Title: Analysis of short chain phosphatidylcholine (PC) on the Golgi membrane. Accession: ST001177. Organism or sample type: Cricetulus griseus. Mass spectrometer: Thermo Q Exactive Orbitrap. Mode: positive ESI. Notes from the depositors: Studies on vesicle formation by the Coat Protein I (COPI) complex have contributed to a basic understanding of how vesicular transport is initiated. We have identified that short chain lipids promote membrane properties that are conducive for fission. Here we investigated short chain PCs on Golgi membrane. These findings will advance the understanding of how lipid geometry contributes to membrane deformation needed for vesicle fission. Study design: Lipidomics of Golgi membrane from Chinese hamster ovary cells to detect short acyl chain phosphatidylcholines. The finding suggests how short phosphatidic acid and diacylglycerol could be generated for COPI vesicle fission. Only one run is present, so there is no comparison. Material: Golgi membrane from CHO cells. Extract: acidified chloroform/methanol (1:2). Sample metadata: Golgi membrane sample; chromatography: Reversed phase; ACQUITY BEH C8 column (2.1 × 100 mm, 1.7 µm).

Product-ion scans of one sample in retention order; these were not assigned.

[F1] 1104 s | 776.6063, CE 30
minor: 67.0550 79.0548 81.0704 86.0969 93.0703 95.0859 186.0773 385.2728
moderate: 185.0765
major: 184.0731

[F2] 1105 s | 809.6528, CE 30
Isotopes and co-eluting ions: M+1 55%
minor: 60.0816 86.0969 104.1072 124.9998 146.9816 185.0764
major: 184.0731

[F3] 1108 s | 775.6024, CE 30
minor: 67.0549 79.0548 81.0704 86.0969 93.0702 186.0773 294.3148 385.2728
moderate: 185.0765
major: 184.0731

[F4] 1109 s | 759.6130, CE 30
minor: 60.0816 86.0969 104.1073 124.9998 185.0764
major: 184.0730

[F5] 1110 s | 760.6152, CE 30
minor: 86.0969 124.9998 185.0764
major: 184.0730

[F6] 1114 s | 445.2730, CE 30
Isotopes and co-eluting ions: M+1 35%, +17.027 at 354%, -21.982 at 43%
minor: 109.1014 150.0992 225.0905
moderate: 95.0494 240.1138 277.0851 333.1476
major: 57.0707 149.0959 239.1060

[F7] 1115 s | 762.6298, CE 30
minor: 60.0816 86.0969 104.1072 124.9998 186.0773
moderate: 185.0764
major: 184.0730

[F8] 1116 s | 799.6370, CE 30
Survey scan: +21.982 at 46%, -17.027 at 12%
minor: 60.0815 86.0968 104.1072 124.9997 185.0763 186.0771
major: 184.0729

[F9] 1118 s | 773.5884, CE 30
minor: 69.0705 81.0704 83.0860 86.0969 95.0858 97.1015 185.0765 631.5646 632.5679
major: 184.0730

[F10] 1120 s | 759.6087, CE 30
minor: 60.0815 86.0968 124.9996 185.0763
major: 184.0730

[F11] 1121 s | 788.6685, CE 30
minor: 60.0816 86.0969 124.9997 185.0764 186.0773
major: 184.0730

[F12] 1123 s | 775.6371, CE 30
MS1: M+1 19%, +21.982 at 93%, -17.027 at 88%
minor: 60.0816 86.0969 104.1072 124.9997 185.0764 186.0774
major: 184.0730
